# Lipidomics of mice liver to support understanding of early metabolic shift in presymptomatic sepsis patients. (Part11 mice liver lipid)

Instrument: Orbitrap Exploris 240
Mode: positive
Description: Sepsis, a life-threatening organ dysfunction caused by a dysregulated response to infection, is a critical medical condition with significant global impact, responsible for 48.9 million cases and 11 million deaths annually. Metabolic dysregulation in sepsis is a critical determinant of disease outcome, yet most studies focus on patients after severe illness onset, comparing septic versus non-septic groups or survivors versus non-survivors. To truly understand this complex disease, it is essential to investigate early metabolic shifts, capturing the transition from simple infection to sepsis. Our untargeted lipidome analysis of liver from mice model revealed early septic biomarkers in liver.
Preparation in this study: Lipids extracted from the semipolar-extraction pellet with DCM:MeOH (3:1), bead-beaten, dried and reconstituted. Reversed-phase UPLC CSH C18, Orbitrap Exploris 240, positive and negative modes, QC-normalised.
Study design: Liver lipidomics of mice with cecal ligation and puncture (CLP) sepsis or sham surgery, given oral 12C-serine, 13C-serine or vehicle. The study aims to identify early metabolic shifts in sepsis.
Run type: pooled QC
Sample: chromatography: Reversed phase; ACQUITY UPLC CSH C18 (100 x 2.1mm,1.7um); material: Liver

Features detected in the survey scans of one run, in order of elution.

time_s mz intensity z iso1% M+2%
839 1296.232 5.0e5 - - -
839 1082.369 4.6e5 - - -
839 900.706 3.8e5 1 66 -
839 1444.257 3.2e5 - - -
839 1241.174 2.7e5 - - -
839 1442.258 2.3e5 - - -
839 1387.291 2.1e5 - - -
839 1067.349 2.0e5 - - -
839 998.288 1.9e5 - - -
839 1056.277 2.0e6 - - -
839 1112.338 5.5e5 1 99 96
839 1388.193 5.2e5 - - -
839 1386.194 3.9e5 - - -
839 1081.362 3.4e5 - - -
840 692.619 7.9e5 1 52 -
840 706.635 5.8e5 1 70 -
840 720.649 2.1e5 - - -
840 1446.257 2.1e5 - - -
841 860.326 9.5e5 1 71 65
841 1140.733 3.4e5 1 80 -
842 1131.350 9.8e5 1 93 57
842 1204.239 8.2e5 1 100 94
842 827.700 7.8e5 1 60 16
842 1218.253 5.2e5 1 108 -
842 681.542 3.8e5 1 52 -
842 1103.319 3.3e5 1 108 77
842 676.587 3.0e5 1 59 -
842 1095.217 2.4e5 1 107 89
842 1118.331 2.2e5 1 57 -
842 1079.237 1.9e5 - - -
842 615.580 1.9e5 - - -
842 1198.140 1.9e5 1 83 -
843 1074.287 1.5e6 1 100 -
843 1077.286 8.5e5 1 63 19
843 666.687 6.6e5 1 48 16
843 1080.235 2.9e5 1 95 59
843 697.517 2.1e5 1 48 -
843 593.598 7.3e5 1 49 -
843 621.543 5.0e5 1 48 -
843 846.703 2.4e5 1 41 -
843 616.586 1.9e5 - - -
844 966.226 2.6e5 - - -
844 968.225 2.1e5 - - -
845 693.522 1.5e6 1 53 17
845 655.567 7.0e5 1 41 -
845 714.641 2.3e5 1 64 -
845 672.593 1.8e6 1 53 13
845 666.640 6.2e5 1 54 -
845 700.625 4.4e5 1 50 -
845 688.622 3.9e5 1 51 -
845 624.629 2.2e5 - - -
845 631.566 2.1e5 - - -
846 653.549 4.6e5 - - -
846 648.593 2.6e5 1 52 -
846 669.519 1.9e5 - - -
847 912.708 1.6e6 1 58 21
847 1172.305 1.5e6 1 115 -
847 917.663 1.2e6 1 65 18
847 968.770 1.2e6 1 74 32
847 1144.272 6.0e5 1 93 85
847 933.637 4.8e5 1 69 31
847 940.739 4.5e5 1 73 30
847 1158.284 3.9e5 1 109 94
847 954.754 3.8e5 1 80 31
847 640.624 1.9e5 - - -
847 1326.229 7.5e5 - - -
847 1137.251 2.4e5 - - -
847 226.951 2.4e5 - - -
847 1192.316 2.4e5 - - -
848 1207.301 4.4e5 1 106 76
848 1135.254 3.8e5 - - -
848 569.433 3.4e5 1 37 -
848 1025.340 1.9e5 - - -
848 1265.356 1.8e5 1 64 -
849 974.751 2.4e5 - - -
849 996.731 2.0e5 1 50 -
849 1232.273 1.8e6 1 105 -
849 680.583 1.3e6 1 47 -
849 685.436 1.0e6 - - -
849 685.539 5.7e5 1 48 -
849 695.559 5.2e5 1 53 -
849 690.603 4.7e5 1 46 -
849 736.641 4.1e5 1 57 -
849 901.712 3.0e5 - - -
849 722.630 2.5e5 1 47 -
849 849.598 2.5e5 1 68 -
849 711.530 2.4e5 - - -
849 702.511 2.0e5 - - -
849 852.688 1.8e5 - - -
850 708.612 3.2e5 - - -
850 1218.254 2.9e5 1 105 -
850 1282.364 2.6e5 1 53 -
850 1322.319 2.2e5 1 131 -
850 759.227 2.1e5 - - -
850 669.544 1.8e5 - - -
850 664.588 1.8e5 - - -
851 1225.304 3.5e5 1 98 74
851 660.629 2.8e5 1 47 -
851 682.614 2.5e5 - - -
851 889.303 2.3e5 - - -
